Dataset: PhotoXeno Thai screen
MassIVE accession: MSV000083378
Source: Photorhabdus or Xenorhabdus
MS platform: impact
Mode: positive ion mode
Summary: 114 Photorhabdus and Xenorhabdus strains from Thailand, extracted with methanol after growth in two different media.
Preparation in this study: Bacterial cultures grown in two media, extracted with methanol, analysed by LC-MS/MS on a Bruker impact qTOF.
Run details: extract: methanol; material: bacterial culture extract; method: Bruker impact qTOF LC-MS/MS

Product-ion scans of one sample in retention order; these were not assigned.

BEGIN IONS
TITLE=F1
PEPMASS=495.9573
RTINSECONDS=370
133.0859 69
360.9456 29
396.9540 42
397.2866 26
406.2880 58
412.2930 32
417.0854 29
491.8385 56
492.3385 100
492.8416 32
END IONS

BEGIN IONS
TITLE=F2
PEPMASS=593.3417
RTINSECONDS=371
133.0859 48
144.0768 15
166.0888 22
177.1124 20
406.2890 17
540.9155 21
541.4156 18
589.6470 15
591.3187 100
591.6526 54
END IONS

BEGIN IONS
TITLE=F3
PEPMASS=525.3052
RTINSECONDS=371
133.0854 100
134.0888 9
177.1123 46
221.1390 9
239.1490 9
327.2017 9
360.9457 11
371.2288 10
459.2806 8
525.3095 12
END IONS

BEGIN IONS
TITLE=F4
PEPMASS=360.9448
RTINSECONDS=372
129.1017 14
276.2046 5
324.7221 9
331.9740 10
332.2248 9
336.7275 7
341.2303 4
354.9431 17
355.2753 14
360.9463 100
END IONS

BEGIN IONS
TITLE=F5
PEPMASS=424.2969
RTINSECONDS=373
370.2813 9
396.2851 41
396.9537 10
400.2849 16
400.9519 9
406.2884 100
406.9571 26
407.2912 7
412.2924 24
418.2963 14
END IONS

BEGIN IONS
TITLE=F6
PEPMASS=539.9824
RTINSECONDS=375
133.0856 100
177.1122 37
221.1388 8
370.2836 16
370.9514 8
396.2849 7
406.2879 24
418.2967 8
424.2993 8
539.9840 12
END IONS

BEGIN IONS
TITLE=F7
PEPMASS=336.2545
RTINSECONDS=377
129.1021 25
144.0800 100
145.0840 11
147.1108 15
161.1074 10
171.1508 15
187.0858 36
229.1339 60
247.1438 42
248.1451 12
END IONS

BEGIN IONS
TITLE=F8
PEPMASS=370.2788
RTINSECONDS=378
129.1016 6
144.0800 1
225.1599 2
358.9355 4
359.2685 2
364.2782 8
364.9414 8
365.2758 3
368.2328 6
370.2815 100
END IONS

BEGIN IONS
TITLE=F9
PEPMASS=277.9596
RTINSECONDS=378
95.0845 6
97.1001 8
115.0859 5
129.1016 100
130.1045 6
197.1030 9
205.1333 6
222.1598 6
257.1974 9
274.1892 12
END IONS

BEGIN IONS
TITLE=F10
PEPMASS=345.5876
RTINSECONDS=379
132.0650 23
211.1332 19
223.1329 20
253.1435 29
265.1437 26
277.9648 17
278.2132 16
289.1435 15
342.1910 100
343.1951 21
END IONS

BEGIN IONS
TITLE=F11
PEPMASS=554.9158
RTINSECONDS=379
129.1015 8
133.0851 5
177.1114 2
370.2824 3
490.8707 2
491.3728 2
545.9146 2
546.4080 3
546.9080 2
554.9189 100
END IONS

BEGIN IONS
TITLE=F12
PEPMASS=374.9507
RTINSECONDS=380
129.1014 12
359.2723 7
364.9466 8
365.2760 13
368.9493 8
369.2802 12
370.2834 8
370.9508 74
371.2844 27
374.9538 100
END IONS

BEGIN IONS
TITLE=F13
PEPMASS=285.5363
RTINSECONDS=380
95.0839 15
97.0992 16
107.0844 19
112.0748 16
129.1017 100
130.1034 11
144.0802 27
211.1444 11
221.0936 26
257.1959 14
END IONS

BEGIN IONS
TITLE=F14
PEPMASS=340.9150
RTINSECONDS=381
129.1020 64
133.0860 65
144.0801 100
223.1320 53
253.1423 47
265.1438 57
278.2145 60
289.1449 41
316.8846 42
325.1930 66
END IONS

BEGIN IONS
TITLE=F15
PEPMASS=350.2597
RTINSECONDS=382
129.1029 72
144.0804 100
162.9841 46
220.0903 44
225.0019 51
268.9938 92
277.9633 83
278.2145 100
304.9689 47
347.1774 46
END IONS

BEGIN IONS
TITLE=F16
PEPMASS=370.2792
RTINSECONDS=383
129.1019 5
352.9281 1
353.2618 1
358.9341 4
359.2693 1
364.2783 8
364.9416 9
365.2749 3
368.2330 2
370.2816 100
END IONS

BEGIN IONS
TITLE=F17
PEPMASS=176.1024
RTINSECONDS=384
101.0025 67
102.0023 29
105.0687 21
107.0471 24
116.0617 21
117.0689 86
128.0620 100
129.0657 32
135.0903 43
155.0601 28
END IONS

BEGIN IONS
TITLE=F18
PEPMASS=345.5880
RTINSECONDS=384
129.1013 94
144.0798 60
162.9851 53
225.0039 54
268.9935 100
277.9630 64
336.9793 53
340.9180 54
342.1640 56
342.1913 58
END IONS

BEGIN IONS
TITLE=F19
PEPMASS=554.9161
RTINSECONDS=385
102.0671 2
129.1017 11
133.0855 3
177.1114 2
370.2820 3
490.8751 2
545.9105 4
546.4075 4
546.9113 2
554.9194 100
END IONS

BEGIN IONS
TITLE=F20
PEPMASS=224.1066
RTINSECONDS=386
98.0582 15
106.0679 37
120.0429 23
129.1020 68
153.1352 17
176.0171 46
176.1064 100
177.1088 20
178.0332 15
204.0116 65
END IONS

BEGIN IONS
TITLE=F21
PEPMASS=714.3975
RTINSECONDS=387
124.0794 22
133.0860 100
146.0927 18
177.1119 52
199.1261 23
221.1368 25
370.2817 20
554.9210 44
555.4222 21
714.4014 22
END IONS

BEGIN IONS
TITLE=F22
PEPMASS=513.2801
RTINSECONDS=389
124.0794 19
133.0853 79
144.0763 39
166.0897 34
177.1124 40
188.1025 29
210.1159 20
221.1383 20
370.2814 21
513.2815 100
END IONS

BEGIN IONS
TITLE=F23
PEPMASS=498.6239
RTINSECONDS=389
102.0662 38
124.0798 39
133.0851 100
144.0762 65
146.0931 34
155.0989 38
166.0895 50
177.1122 60
188.1030 39
370.2819 35
END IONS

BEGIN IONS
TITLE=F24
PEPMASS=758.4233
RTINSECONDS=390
102.0669 16
124.0812 17
133.0853 89
144.0775 18
146.0935 14
155.0983 23
177.1122 64
199.1246 22
221.1382 24
758.4257 100
END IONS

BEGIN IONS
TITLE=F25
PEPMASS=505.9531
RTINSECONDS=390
102.0664 42
124.0800 41
133.0852 100
146.0927 23
155.0985 56
177.1121 75
199.1252 36
221.1381 31
243.1510 17
265.1642 17
END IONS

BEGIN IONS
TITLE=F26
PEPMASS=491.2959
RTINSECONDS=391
102.0665 44
124.0800 35
133.0856 100
146.0932 26
155.0984 52
177.1129 78
199.1256 36
221.1387 21
243.1523 21
370.2818 51
END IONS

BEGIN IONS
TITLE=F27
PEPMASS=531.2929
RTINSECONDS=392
102.0663 43
124.0804 37
129.1020 32
133.0853 100
144.0765 72
166.0902 44
177.1120 38
188.1031 28
527.9581 26
528.2921 23
END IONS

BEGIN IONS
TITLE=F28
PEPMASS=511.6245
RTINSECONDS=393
102.0661 35
124.0802 29
133.0853 100
144.0769 34
146.0923 26
155.0984 35
166.0896 42
177.1121 53
221.1397 28
281.0997 42
END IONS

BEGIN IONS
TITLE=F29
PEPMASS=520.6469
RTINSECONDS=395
102.0661 40
124.0801 38
133.0851 100
146.0934 24
155.0987 50
177.1122 69
199.1255 29
221.1387 32
243.1516 16
265.1640 15
END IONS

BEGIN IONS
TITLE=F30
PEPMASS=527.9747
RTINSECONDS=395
102.0662 33
124.0804 28
133.0852 100
144.0758 33
146.0939 29
155.0985 36
166.0892 48
177.1118 69
188.1027 37
221.1392 37
END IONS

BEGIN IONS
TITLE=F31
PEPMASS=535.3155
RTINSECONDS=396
102.0663 30
124.0797 35
133.0852 100
146.0934 21
155.0985 43
177.1123 71
199.1256 29
221.1386 32
243.1517 18
265.1647 14
END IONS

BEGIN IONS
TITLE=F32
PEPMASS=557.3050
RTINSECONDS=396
102.0668 25
124.0799 33
133.0853 93
144.0765 46
166.0903 42
177.1122 55
188.1028 38
210.1163 33
221.1386 27
557.3080 100
END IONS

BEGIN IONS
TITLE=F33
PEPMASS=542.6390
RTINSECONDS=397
102.0661 36
124.0796 37
133.0851 100
144.0765 37
146.0930 31
155.0986 35
166.0903 42
177.1121 77
188.1036 45
221.1381 40
END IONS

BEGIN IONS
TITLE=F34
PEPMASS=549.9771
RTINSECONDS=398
102.0663 34
124.0799 40
133.0853 100
146.0930 25
155.0987 55
177.1123 79
199.1254 38
221.1382 39
243.1519 22
265.1648 17
END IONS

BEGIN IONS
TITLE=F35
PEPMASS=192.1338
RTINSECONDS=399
98.0595 3
105.0690 4
117.0571 3
118.0636 9
119.0488 5
130.0640 2
136.0752 100
137.0774 13
154.0733 5
192.1375 34
END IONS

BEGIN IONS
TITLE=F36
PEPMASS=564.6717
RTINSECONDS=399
102.0663 32
124.0798 33
133.0854 100
146.0930 22
155.0983 50
177.1122 76
199.1252 31
221.1383 37
243.1517 19
265.1642 16
END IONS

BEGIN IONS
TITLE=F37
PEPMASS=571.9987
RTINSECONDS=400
124.0797 32
133.0852 100
144.0765 46
166.0898 55
177.1125 69
188.1028 41
199.1252 25
210.1166 26
221.1385 33
568.4279 27
END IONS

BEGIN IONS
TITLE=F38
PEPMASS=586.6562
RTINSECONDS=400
124.0795 31
133.0856 92
144.0762 50
166.0898 54
177.1121 60
188.1032 48
210.1161 31
221.1386 31
254.1425 26
586.6596 100
END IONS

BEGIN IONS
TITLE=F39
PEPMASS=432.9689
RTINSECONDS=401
102.0664 39
124.0794 43
133.0856 69
155.0993 25
177.1125 44
404.9594 32
405.2911 27
414.9616 100
415.2947 73
420.9631 25
END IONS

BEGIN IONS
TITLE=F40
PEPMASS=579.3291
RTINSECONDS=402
102.0662 30
124.0799 34
133.0852 100
146.0932 26
155.0987 45
177.1121 73
199.1252 29
221.1387 42
243.1514 23
265.1645 19
END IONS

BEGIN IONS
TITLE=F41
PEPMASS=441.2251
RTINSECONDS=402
102.0666 46
124.0798 20
129.1010 17
133.0851 40
144.0805 100
145.0836 13
155.0812 35
177.1129 11
298.1549 49
441.2289 57
END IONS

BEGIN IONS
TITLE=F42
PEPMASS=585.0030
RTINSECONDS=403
102.0662 26
124.0806 31
133.0855 100
144.0769 31
155.0988 34
166.0903 25
177.1120 64
210.1166 26
221.1388 35
378.9530 25
END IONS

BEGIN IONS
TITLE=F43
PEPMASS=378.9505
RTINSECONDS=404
95.0839 1
129.1021 7
232.1546 3
360.2678 1
367.2748 3
367.9412 2
372.9505 6
373.2801 13
373.9484 2
378.9540 100
END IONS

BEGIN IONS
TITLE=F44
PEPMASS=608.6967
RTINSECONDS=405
102.0664 27
124.0796 34
133.0854 100
146.0932 21
155.0986 44
177.1124 76
199.1249 34
221.1387 41
243.1517 26
265.1648 17
END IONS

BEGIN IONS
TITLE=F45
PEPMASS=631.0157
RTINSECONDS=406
102.0662 24
133.0855 100
144.0765 51
155.0982 23
166.0899 43
177.1125 62
188.1030 43
210.1162 25
221.1389 29
631.0195 99
END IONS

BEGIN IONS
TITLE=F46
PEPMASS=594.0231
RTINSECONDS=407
102.0662 32
124.0798 41
133.0856 100
146.0925 24
155.0991 28
168.1077 18
177.1120 52
199.1258 30
221.1393 28
265.1651 17
END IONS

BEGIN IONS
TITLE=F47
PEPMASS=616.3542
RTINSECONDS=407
102.0666 36
124.0799 43
133.0854 100
144.0766 31
146.0930 25
166.0901 37
177.1126 90
188.1026 50
199.1249 31
221.1384 35
END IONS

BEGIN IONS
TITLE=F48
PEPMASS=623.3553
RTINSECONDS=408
102.0664 27
124.0800 36
133.0852 100
146.0934 20
155.0990 45
177.1122 81
199.1251 31
221.1385 52
243.1515 29
265.1649 20
END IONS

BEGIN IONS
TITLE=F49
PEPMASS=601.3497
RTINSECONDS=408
133.0850 100
146.0933 43
160.0444 42
166.0889 32
177.1118 82
188.1025 38
199.1262 30
210.1158 39
378.9529 68
567.9203 45
END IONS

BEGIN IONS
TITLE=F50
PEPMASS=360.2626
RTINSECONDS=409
114.1012 95
129.1010 73
144.0798 90
285.0367 71
331.2134 41
345.7559 100
349.2595 50
350.0003 54
355.2664 53
360.2664 49
END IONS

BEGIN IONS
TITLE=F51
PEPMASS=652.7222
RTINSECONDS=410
102.0662 24
124.0800 32
133.0853 100
146.0933 20
155.0985 39
177.1123 77
199.1254 33
221.1384 38
243.1524 23
265.1651 18
END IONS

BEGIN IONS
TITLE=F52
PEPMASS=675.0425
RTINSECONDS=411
124.0798 28
133.0853 96
144.0760 52
166.0901 53
177.1121 72
188.1028 44
210.1157 34
221.1388 36
232.1289 31
675.0460 100
END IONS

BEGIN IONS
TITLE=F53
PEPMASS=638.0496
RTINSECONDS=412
102.0660 32
124.0817 16
133.0858 100
146.0937 20
155.0991 23
168.1070 15
177.1121 70
199.1262 16
221.1389 37
265.1645 24
END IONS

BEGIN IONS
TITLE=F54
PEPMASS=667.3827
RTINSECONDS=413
102.0665 20
124.0797 26
133.0854 100
146.0930 22
155.0987 38
177.1122 65
199.1256 23
221.1380 43
243.1510 23
265.1654 20
END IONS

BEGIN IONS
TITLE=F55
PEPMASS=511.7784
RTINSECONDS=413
102.0664 45
124.0799 54
133.0853 100
146.0930 35
155.0988 41
168.1072 17
177.1125 67
199.1251 26
221.1390 34
265.1646 15
END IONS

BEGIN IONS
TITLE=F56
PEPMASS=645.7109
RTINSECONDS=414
102.0673 20
124.0811 33
133.0848 100
155.0989 40
166.0894 18
177.1134 38
199.1262 28
210.1174 21
221.1390 51
378.9533 48
END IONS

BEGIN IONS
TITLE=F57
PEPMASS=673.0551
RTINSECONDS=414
124.0790 37
133.0855 100
144.0770 26
155.0984 31
166.0902 23
177.1126 56
199.1245 23
210.1163 23
221.1399 31
243.1508 27
END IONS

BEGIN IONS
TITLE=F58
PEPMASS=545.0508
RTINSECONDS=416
102.0665 38
124.0797 42
133.0853 100
144.0763 47
155.0987 31
166.0901 52
177.1124 66
188.1030 45
210.1165 28
545.0518 74
END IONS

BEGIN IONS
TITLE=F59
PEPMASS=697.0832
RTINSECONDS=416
102.0656 29
124.0801 29
133.0857 100
146.0936 25
155.0986 42
177.1125 80
199.1249 32
221.1381 41
243.1518 23
265.1643 24
END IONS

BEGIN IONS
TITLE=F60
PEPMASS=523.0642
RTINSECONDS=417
102.0666 44
124.0800 52
133.0853 100
146.0932 34
155.0988 45
168.1068 18
177.1122 68
199.1250 30
221.1384 31
265.1641 16
END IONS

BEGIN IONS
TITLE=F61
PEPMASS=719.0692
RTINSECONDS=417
102.0666 23
133.0854 100
144.0758 39
166.0907 43
177.1122 64
188.1026 44
210.1155 23
221.1388 28
232.1293 28
719.0728 43
END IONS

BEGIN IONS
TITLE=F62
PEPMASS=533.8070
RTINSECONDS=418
102.0664 42
124.0799 54
133.0853 100
146.0931 33
155.0984 41
168.1068 17
177.1121 67
199.1251 25
221.1383 29
243.1515 18
END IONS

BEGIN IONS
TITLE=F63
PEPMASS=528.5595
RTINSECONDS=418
102.0664 60
124.0798 58
133.0855 100
146.0936 35
155.0986 46
168.1068 22
177.1121 77
188.1030 17
199.1246 27
221.1385 33
END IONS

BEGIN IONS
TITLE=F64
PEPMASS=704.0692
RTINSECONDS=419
124.0799 17
133.0858 100
144.0773 31
155.0979 27
167.0847 25
168.1081 19
177.1122 59
188.1024 19
199.1226 17
254.1430 21
END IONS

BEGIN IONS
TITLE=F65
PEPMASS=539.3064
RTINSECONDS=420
102.0660 57
124.0801 53
133.0850 100
144.0758 32
146.0929 37
155.0983 31
166.0902 22
177.1124 79
199.1256 29
221.1383 33
END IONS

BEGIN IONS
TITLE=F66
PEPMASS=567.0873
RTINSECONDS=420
102.0664 37
124.0798 44
133.0853 100
146.0933 31
155.0988 41
168.1071 16
177.1121 72
199.1252 26
221.1385 32
265.1646 15
END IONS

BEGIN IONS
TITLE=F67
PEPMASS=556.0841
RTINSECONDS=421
102.0664 37
124.0798 49
133.0853 100
146.0932 36
155.0984 41
168.1072 17
177.1121 66
199.1252 32
221.1385 31
265.1656 16
END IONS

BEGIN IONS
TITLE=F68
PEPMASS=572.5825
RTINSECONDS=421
102.0665 37
124.0798 44
133.0854 100
144.0767 26
146.0931 34
155.0986 34
166.0902 33
177.1125 65
188.1035 25
221.1387 32
END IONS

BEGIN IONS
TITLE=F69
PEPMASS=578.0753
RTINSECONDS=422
102.0664 39
124.0798 50
133.0854 100
146.0932 33
155.0985 40
168.1069 18
177.1121 66
199.1255 23
221.1385 35
265.1643 16
END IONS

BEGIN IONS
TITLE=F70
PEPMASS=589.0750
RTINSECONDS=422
102.0661 43
124.0798 48
133.0854 100
144.0768 19
146.0930 34
155.0985 38
177.1122 65
188.1033 19
199.1253 26
221.1384 31
END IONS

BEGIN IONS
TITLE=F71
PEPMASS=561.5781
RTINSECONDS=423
102.0667 48
124.0797 54
133.0854 100
146.0937 37
155.0987 36
166.0900 20
168.1071 23
177.1118 74
199.1248 24
221.1382 27
END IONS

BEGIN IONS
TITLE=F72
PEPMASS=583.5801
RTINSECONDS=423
102.0665 37
124.0799 53
133.0853 100
144.0766 25
146.0932 35
155.0983 41
166.0903 30
177.1122 76
199.1251 28
221.1382 35
END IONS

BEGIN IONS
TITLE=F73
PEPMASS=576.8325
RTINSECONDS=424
102.0663 41
124.0798 53
133.0853 100
146.0930 41
155.0983 46
168.1076 23
177.1124 76
199.1254 29
221.1387 34
265.1649 20
END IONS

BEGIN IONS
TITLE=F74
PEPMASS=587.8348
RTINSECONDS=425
102.0663 40
124.0800 48
133.0854 100
146.0931 34
155.0985 42
168.1066 18
177.1124 75
199.1250 30
221.1384 36
243.1513 18
END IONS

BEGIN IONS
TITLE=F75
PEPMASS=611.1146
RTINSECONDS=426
102.0663 41
124.0797 47
133.0852 100
146.0934 34
155.0986 45
168.1067 17
177.1124 72
199.1255 30
221.1383 36
243.1514 16
END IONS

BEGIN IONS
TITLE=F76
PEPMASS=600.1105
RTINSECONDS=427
102.0663 43
124.0799 49
133.0854 100
146.0931 37
155.0989 42
177.1123 77
199.1248 30
221.1388 45
243.1511 23
265.1651 21
END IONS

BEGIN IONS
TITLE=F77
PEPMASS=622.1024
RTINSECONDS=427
102.0665 39
124.0799 43
133.0853 100
146.0931 33
155.0986 42
168.1073 18
177.1124 77
199.1251 28
221.1383 38
243.1513 18
END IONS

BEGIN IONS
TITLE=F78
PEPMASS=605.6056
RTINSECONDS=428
102.0663 51
124.0801 54
133.0854 100
144.0764 23
146.0930 38
155.0988 44
177.1125 75
188.1032 21
199.1252 33
221.1390 35
END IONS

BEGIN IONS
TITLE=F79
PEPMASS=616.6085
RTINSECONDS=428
102.0665 37
124.0798 53
133.0851 100
146.0932 43
155.0983 47
166.0901 21
168.1065 24
177.1123 77
199.1256 34
221.1382 34
END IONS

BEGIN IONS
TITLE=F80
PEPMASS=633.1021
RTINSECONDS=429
102.0662 33
124.0798 43
133.0853 100
146.0932 31
155.0987 39
177.1123 67
199.1252 27
221.1388 33
243.1515 19
265.1650 18
END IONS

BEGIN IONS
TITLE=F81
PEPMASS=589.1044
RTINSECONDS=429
102.0667 45
124.0801 39
133.0855 100
146.0936 32
155.0984 29
166.0901 18
177.1126 58
188.1027 16
199.1248 25
221.1384 27
END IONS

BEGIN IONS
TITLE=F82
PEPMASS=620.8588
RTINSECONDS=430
102.0665 34
124.0798 39
133.0852 100
146.0930 30
155.0985 31
168.1066 15
177.1124 58
199.1251 20
221.1388 29
243.1518 21
END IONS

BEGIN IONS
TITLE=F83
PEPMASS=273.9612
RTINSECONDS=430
95.0841 13
100.0203 36
104.9987 13
129.1013 40
144.0797 12
146.0265 100
222.1589 11
256.1378 21
271.1448 24
273.9645 19
END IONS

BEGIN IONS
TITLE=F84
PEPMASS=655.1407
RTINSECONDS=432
102.0664 32
124.0798 40
133.0853 100
146.0933 29
155.0988 36
177.1122 64
199.1252 29
221.1383 33
243.1515 17
265.1646 19
END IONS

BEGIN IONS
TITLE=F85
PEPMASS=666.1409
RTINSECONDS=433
102.0665 31
124.0796 40
133.0852 100
146.0932 32
155.0988 38
168.1068 20
177.1122 72
199.1253 28
221.1384 36
265.1640 21
END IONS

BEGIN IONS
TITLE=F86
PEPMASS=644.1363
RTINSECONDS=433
102.0665 28
124.0795 55
133.0853 100
146.0933 46
155.0988 41
166.0908 17
168.1077 17
177.1121 70
199.1256 22
221.1389 39
END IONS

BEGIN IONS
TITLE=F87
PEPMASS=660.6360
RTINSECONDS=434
102.0664 39
124.0806 33
133.0853 100
146.0936 34
155.0990 28
166.0901 25
168.1071 23
177.1119 65
221.1386 35
243.1513 20
END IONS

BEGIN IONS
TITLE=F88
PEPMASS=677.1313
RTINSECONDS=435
102.0664 28
124.0801 34
133.0853 100
146.0932 28
155.0984 33
168.1074 24
177.1121 66
199.1253 27
221.1387 32
243.1512 18
END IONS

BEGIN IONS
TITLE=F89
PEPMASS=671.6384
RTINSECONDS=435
102.0665 32
124.0800 48
133.0851 100
146.0936 30
155.0990 38
166.0896 28
177.1125 61
199.1266 22
221.1386 42
265.1646 18
END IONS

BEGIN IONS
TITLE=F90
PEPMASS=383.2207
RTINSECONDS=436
129.1006 15
136.9737 61
143.0721 10
144.0808 100
145.0848 10
154.9850 9
214.9884 9
230.9616 9
248.9733 11
383.2216 11
END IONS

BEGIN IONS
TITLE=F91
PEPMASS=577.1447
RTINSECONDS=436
102.0665 44
124.0799 60
133.0853 100
146.0932 35
155.0986 35
168.1072 20
177.1124 67
188.1033 15
199.1254 26
221.1386 29
END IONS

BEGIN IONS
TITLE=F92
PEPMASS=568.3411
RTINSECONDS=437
102.0666 46
124.0800 58
133.0853 100
146.0934 36
155.0988 43
168.1070 18
177.1123 64
199.1253 24
221.1386 35
265.1654 15
END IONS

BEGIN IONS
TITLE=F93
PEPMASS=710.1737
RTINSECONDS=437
102.0664 30
124.0799 44
133.0852 100
146.0934 30
155.0988 26
177.1123 73
199.1248 21
221.1380 41
243.1524 27
265.1652 21
END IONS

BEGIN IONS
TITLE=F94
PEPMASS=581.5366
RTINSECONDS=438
102.0663 46
124.0799 50
133.0854 100
144.0764 12
146.0932 38
155.0987 31
168.1069 16
177.1123 62
199.1253 25
221.1383 28
END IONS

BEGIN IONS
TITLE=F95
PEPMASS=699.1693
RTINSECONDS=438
102.0661 31
124.0801 29
133.0853 100
144.0768 30
146.0927 37
155.0986 45
177.1125 70
188.1031 31
199.1253 30
221.1389 32
END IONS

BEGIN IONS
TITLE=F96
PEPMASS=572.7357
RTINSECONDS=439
102.0662 49
124.0799 65
133.0853 100
144.0764 20
146.0933 42
155.0985 36
168.1070 20
177.1124 65
199.1250 23
221.1387 31
END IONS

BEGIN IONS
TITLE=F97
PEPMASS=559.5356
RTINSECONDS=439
102.0664 43
124.0800 51
133.0853 100
144.0765 29
146.0931 34
155.0983 40
168.1073 19
177.1123 68
210.1157 18
221.1388 28
END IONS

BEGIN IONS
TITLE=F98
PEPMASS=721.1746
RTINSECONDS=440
102.0664 36
124.0802 37
133.0850 100
144.0760 26
146.0930 30
155.0985 37
166.0893 25
177.1122 61
221.1385 42
243.1521 23
END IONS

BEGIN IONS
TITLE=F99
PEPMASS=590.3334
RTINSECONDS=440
102.0664 49
124.0800 60
133.0854 100
146.0931 39
155.0984 40
166.0897 19
168.1070 22
177.1122 76
199.1252 29
221.1385 31
END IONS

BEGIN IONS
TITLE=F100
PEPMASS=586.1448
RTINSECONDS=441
102.0665 44
124.0799 53
133.0853 100
146.0932 38
155.0988 35
166.0900 22
168.1071 21
177.1122 69
199.1249 26
221.1381 34
END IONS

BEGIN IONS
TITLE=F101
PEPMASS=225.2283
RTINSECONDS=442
97.0746 13
98.0828 11
111.0906 15
112.0987 85
117.0691 4
125.1068 100
126.1128 21
139.1211 16
144.0794 19
171.1854 4
END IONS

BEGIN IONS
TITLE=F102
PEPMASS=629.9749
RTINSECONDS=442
102.0664 45
124.0797 52
133.0853 100
146.0932 36
155.0986 29
166.0900 17
168.1065 19
177.1123 66
199.1254 22
221.1385 31
END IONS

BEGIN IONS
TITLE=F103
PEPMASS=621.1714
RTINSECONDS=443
102.0665 42
124.0799 53
133.0852 100
146.0931 35
155.0984 39
168.1066 22
177.1121 73
199.1254 29
221.1387 30
243.1508 18
END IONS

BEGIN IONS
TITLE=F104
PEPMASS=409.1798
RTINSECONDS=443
116.9690 5
122.0258 65
129.1018 8
134.0266 100
136.0227 6
144.0806 7
155.1429 14
253.0213 8
271.0308 5
276.1637 14
END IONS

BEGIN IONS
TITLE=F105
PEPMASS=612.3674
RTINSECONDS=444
102.0665 42
124.0802 45
133.0853 100
144.0765 17
146.0932 34
155.0983 33
166.0901 17
177.1122 66
199.1254 22
221.1380 29
END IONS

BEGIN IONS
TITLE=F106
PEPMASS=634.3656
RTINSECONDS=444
102.0665 41
124.0800 52
133.0853 100
144.0762 15
146.0932 39
155.0986 37
168.1069 21
177.1121 64
199.1249 23
221.1387 31
END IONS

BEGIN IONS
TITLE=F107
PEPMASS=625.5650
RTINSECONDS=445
102.0664 41
124.0799 53
133.0854 100
146.0929 36
155.0989 32
168.1071 19
177.1125 69
199.1258 25
221.1386 27
243.1507 17
END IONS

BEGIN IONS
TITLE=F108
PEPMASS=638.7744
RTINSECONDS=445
102.0665 37
124.0798 52
133.0854 100
144.0767 20
146.0934 35
155.0985 39
168.1070 22
177.1122 73
199.1253 28
221.1384 36
END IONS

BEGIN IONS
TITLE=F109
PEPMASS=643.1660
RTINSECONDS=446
102.0662 36
124.0801 47
133.0851 100
146.0931 42
155.0986 27
168.1064 24
177.1120 71
199.1258 24
221.1386 39
265.1654 18
END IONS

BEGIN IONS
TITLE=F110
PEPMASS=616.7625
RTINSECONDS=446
102.0666 37
124.0798 54
133.0856 100
146.0936 34
155.0989 29
166.0899 23
168.1072 22
177.1125 58
199.1255 22
221.1383 33
END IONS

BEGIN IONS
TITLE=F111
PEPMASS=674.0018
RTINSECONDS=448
102.0666 36
124.0801 46
133.0853 100
146.0932 29
155.0983 33
166.0901 20
168.1074 18
177.1123 65
199.1253 27
221.1386 34
END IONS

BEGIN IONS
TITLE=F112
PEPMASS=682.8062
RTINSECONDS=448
102.0662 39
124.0798 42
133.0853 100
146.0928 42
155.0984 30
166.0898 22
168.1068 21
177.1120 69
199.1249 25
221.1387 28
END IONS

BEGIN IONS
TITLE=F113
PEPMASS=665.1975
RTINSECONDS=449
102.0664 35
124.0796 44
133.0854 100
144.0763 24
146.0934 35
155.0983 27
166.0901 24
177.1120 74
221.1384 31
322.7075 29
END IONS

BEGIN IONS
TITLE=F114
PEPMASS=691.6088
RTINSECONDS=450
102.0666 38
124.0802 48
133.0851 100
146.0933 39
155.0982 35
168.1073 21
177.1120 69
199.1245 25
221.1380 35
243.1511 21
END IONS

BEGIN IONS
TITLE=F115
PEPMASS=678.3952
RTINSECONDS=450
102.0663 34
124.0800 52
133.0854 100
146.0935 33
155.0983 32
166.0902 20
168.1066 21
177.1121 73
199.1248 25
221.1383 31
END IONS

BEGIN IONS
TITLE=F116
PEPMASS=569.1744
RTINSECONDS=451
102.0664 60
124.0800 64
133.0851 100
146.0931 45
155.0989 34
168.1068 16
177.1121 59
199.1245 28
221.1390 28
367.1367 34
END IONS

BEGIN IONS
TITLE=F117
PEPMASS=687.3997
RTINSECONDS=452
102.0666 39
124.0797 45
133.0853 100
146.0930 33
155.0987 33
166.0897 20
168.1068 23
177.1124 67
199.1256 24
221.1387 27
END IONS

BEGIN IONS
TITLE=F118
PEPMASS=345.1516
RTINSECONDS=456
95.0842 10
111.0899 10
129.1012 65
132.0654 12
144.0801 36
155.0702 100
162.9856 8
173.0802 13
189.0556 10
257.1966 9
END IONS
